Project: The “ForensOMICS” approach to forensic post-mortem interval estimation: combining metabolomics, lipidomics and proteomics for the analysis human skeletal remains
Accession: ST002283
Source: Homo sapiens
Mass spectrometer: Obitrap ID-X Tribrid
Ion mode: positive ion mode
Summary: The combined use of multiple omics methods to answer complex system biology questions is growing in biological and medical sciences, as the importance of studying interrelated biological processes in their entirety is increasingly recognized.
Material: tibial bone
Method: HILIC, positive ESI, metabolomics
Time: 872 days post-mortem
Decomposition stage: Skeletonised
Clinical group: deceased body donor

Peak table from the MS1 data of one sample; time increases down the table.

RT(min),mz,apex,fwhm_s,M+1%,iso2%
6.23,651.4546,9.3e4,4,-,-
6.23,332.3307,8.5e4,4,-,-
6.23,887.6087,7.9e4,6,89,-
6.23,614.4833,7.5e4,6,-,-
6.23,436.3993,7.3e4,3,-,-
6.23,784.4886,7.3e4,4,-,-
6.23,416.2852,7.2e4,9,-,-
6.23,680.8054,7.2e4,7,-,-
6.23,305.3027,6.3e4,3,-,-
6.23,670.0885,5.7e4,9,-,-
6.24,631.1219,1.3e5,4,-,-
6.25,126.0547,6.0e5,10,-,-
6.25,293.1215,1.8e5,4,-,-
6.25,197.0042,5.7e4,5,-,-
6.29,155.0536,2.1e5,6,-,-
6.30,217.1291,5.4e5,6,9,-
6.30,523.3345,3.1e5,4,-,-
6.30,401.2619,1.1e5,4,-,-
6.30,641.0722,1.0e5,5,-,-
6.30,445.7894,9.9e4,2,-,-
6.30,159.1125,9.5e4,6,-,-
6.30,611.7212,8.7e4,9,-,-
6.30,655.7469,8.1e4,5,-,-
6.30,258.1443,7.5e4,6,-,-
6.30,460.3112,6.9e4,5,-,-
6.30,379.2490,6.1e4,13,-,-
6.33,527.9035,4.4e5,3,-,-
6.33,775.4830,4.1e5,3,-,-
6.33,665.9199,3.8e5,3,12,-
6.33,508.3247,3.8e5,5,-,-
6.33,709.4440,3.8e5,4,-,-
6.33,537.6756,3.7e5,7,-,-
6.33,753.4701,3.6e5,3,-,-
6.33,581.7015,3.3e5,4,-,-
6.33,608.3843,3.2e5,4,-,-
6.33,731.9586,3.0e5,3,-,-
6.33,858.0988,2.9e5,4,42,-
6.33,652.4104,2.8e5,2,-,-
6.33,550.4181,2.8e5,3,-,-
6.33,491.3734,2.5e5,3,17,-
6.33,646.4679,2.4e5,2,-,-
6.33,624.4547,2.4e5,4,-,-
6.33,879.6102,2.3e5,3,-,-
6.33,621.8932,2.2e5,4,-,-
6.33,534.0514,2.1e5,2,65,-
6.33,800.0577,2.0e5,6,57,-
6.33,721.5054,1.9e5,4,50,-
6.33,668.4810,1.9e5,5,51,-
6.33,582.3699,1.8e5,2,-,-
6.33,445.2878,1.4e5,5,-,-
6.33,567.6950,1.4e5,4,-,-
6.33,843.5817,1.3e5,3,-,-
6.33,908.0631,1.2e5,3,-,-
6.33,655.4137,1.2e5,3,-,-
6.33,636.4452,1.2e5,3,110,-
6.33,902.6270,1.2e5,4,-,-
6.33,644.4081,1.1e5,6,-,-
6.33,864.5364,1.1e5,3,-,-
6.33,713.0076,9.1e4,5,-,-
6.33,511.8283,8.4e4,5,-,-
6.33,408.3682,7.6e4,4,-,-
6.33,665.7954,7.2e4,3,-,-
6.33,629.4688,7.1e4,5,-,-
6.33,493.2290,7.1e4,5,-,-
6.33,578.3682,7.1e4,3,-,-
6.33,910.1227,6.8e4,5,-,-
6.33,385.3791,6.5e4,5,-,-
6.33,569.0677,6.4e4,7,-,-
6.33,754.9742,6.4e4,6,-,-
6.33,656.4003,5.4e4,4,-,-
6.35,210.1120,1.2e5,5,-,-
6.35,140.0815,8.2e4,7,-,-
6.35,182.1284,7.2e4,5,-,-
6.39,549.2661,1.5e5,5,31,-
6.39,412.2190,8.3e4,6,-,-
6.41,160.1078,2.2e5,7,-,-
6.43,203.0149,8.9e4,5,-,-
6.43,325.9551,6.3e4,5,-,-
6.43,275.9783,5.4e4,6,-,-
6.44,640.4029,1.2e5,9,-,-
6.44,565.8229,1.1e5,4,-,-
6.44,428.7982,8.9e4,5,-,-
6.46,476.3061,6.2e5,4,-,-
6.46,645.4644,6.1e5,3,-,-
6.46,665.4181,5.1e5,3,71,-
6.46,557.4122,5.0e5,3,-,-
6.46,731.4570,4.9e5,2,70,-
6.46,579.4254,4.8e5,3,-,-
6.46,709.4441,4.5e5,3,72,-
6.46,733.5168,4.2e5,3,85,-
6.46,682.4961,4.2e5,2,-,-
6.46,687.9326,4.1e5,2,11,-
6.46,552.3509,4.0e5,3,93,-
6.46,704.5091,3.5e5,3,44,-
6.46,755.5295,3.4e5,3,98,-
6.46,601.9402,3.3e5,4,44,-
6.46,813.5711,3.2e5,3,124,-
6.46,538.0100,3.1e5,6,-,-
6.46,581.7015,3.1e5,3,68,-
6.46,145.0969,2.8e5,14,-,-
6.46,599.3788,2.8e5,4,68,-
6.46,819.5091,2.7e5,2,87,-
6.46,611.0522,2.5e5,2,73,-
6.46,492.8160,2.5e5,6,21,-
6.46,508.6593,2.5e5,3,46,-
6.46,535.9010,2.4e5,3,42,-
6.46,652.4104,2.2e5,3,-,-
6.46,860.6644,2.2e5,2,-,-
6.46,799.5554,2.2e5,3,80,-
6.46,821.5686,2.0e5,2,99,-
6.46,491.3735,2.0e5,3,58,-
6.46,797.9975,1.8e5,4,63,-
6.46,880.1120,1.7e5,2,-,-
6.46,901.6217,1.7e5,2,50,-
6.46,772.6130,1.6e5,3,-,-
6.46,533.3400,1.6e5,3,-,-
6.46,863.5352,1.6e5,3,75,-
6.46,577.8675,1.5e5,3,-,-
6.46,655.0787,1.5e5,2,70,-
6.46,410.7877,1.4e5,4,-,-
6.46,538.3443,1.4e5,3,-,-
6.46,607.0939,1.4e5,3,-,-
6.46,622.1034,1.4e5,3,-,-
6.46,876.6592,1.4e5,3,-,-
6.46,533.7168,1.4e5,3,-,-
6.46,592.7529,1.3e5,3,64,-
6.46,521.3343,1.3e5,3,-,-
6.46,372.2596,1.2e5,2,-,-
6.46,539.0489,1.2e5,3,-,-
6.46,740.4625,1.2e5,3,42,-
6.46,467.8022,1.1e5,4,-,-
6.46,744.5821,1.1e5,2,56,-
6.46,907.5612,1.1e5,3,96,-
6.46,949.7211,1.1e5,2,-,-
6.46,555.8542,1.1e5,3,-,-
6.46,524.3735,1.1e5,2,95,-
6.46,199.1187,9.6e4,3,-,-
6.46,636.4441,9.5e4,3,-,-
6.46,534.3871,9.0e4,2,-,-
6.46,597.7500,8.9e4,5,-,-
6.46,192.1379,8.6e4,29,-,-
6.46,929.5732,8.5e4,2,74,-
6.46,416.2854,8.3e4,4,-,-
6.46,445.7896,8.2e4,3,-,-
6.46,866.0947,6.7e4,5,-,-
6.46,538.6776,6.6e4,3,-,-
6.46,572.9323,6.5e4,6,-,-
6.46,430.2642,6.2e4,6,-,-
6.46,684.7632,6.1e4,2,-,-
6.46,490.8181,5.9e4,4,-,-
6.46,887.6073,5.9e4,5,132,-
6.46,665.7961,5.7e4,3,-,-
6.46,951.5862,5.5e4,4,-,-
6.47,791.5579,6.3e5,3,74,-
6.47,689.4905,6.1e5,3,67,-
6.47,711.5035,5.9e5,3,72,-
6.47,643.4049,5.0e5,4,28,-
6.47,667.9793,5.0e5,3,42,-
6.47,775.4832,4.1e5,3,77,-
6.47,797.4957,4.0e5,3,29,-
6.47,753.4699,3.8e5,3,78,-
6.47,835.5845,3.5e5,3,86,-
6.47,453.7847,3.5e5,4,15,-
6.47,513.3862,3.2e5,3,-,-
6.47,567.0259,3.0e5,4,87,-
6.47,527.9035,3.0e5,3,40,-
6.47,777.5425,3.0e5,3,99,-
6.47,596.3772,2.8e5,4,82,-
6.47,493.9843,2.6e5,7,-,-
6.47,841.5219,2.6e5,3,67,-
6.47,478.9743,2.5e5,3,-,-
6.47,512.8216,2.4e5,6,13,-
6.47,577.7432,2.4e5,3,74,-
6.47,548.3922,2.4e5,3,-,-
6.47,521.7718,2.3e5,6,10,-
6.47,563.0675,2.3e5,3,-,-
6.47,992.7429,2.2e5,3,43,-
6.47,523.6689,2.1e5,3,-,-
6.47,858.6000,1.9e5,2,-,-
6.47,721.5055,1.7e5,2,-,-
6.47,469.7996,1.7e5,5,-,-
6.47,640.7375,1.6e5,3,-,-
6.47,832.6340,1.6e5,2,-,-
6.47,464.2990,1.6e5,3,66,-
6.47,625.7277,1.5e5,4,93,-
6.47,885.5481,1.5e5,3,105,-
6.47,728.5870,1.5e5,3,57,-
6.47,173.4589,1.5e5,4,-,-
6.47,843.5809,1.4e5,3,84,-
6.47,549.0613,1.3e5,3,-,-
6.47,920.6858,1.3e5,3,55,-
6.47,688.4344,1.3e5,3,-,-
6.47,682.9977,1.3e5,3,-,-
6.47,712.3289,1.3e5,4,54,-
6.47,964.7120,1.2e5,3,58,-
6.47,583.0745,1.2e5,4,-,-
6.47,570.4563,1.1e5,2,-,-
6.47,565.3600,1.1e5,3,-,-
6.47,470.8108,1.1e5,5,-,-
6.47,570.7113,1.0e5,3,-,-
